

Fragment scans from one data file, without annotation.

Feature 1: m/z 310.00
78.0000=1.00
188.0000=1.00
260.0000=1.00
138.0000=0.95
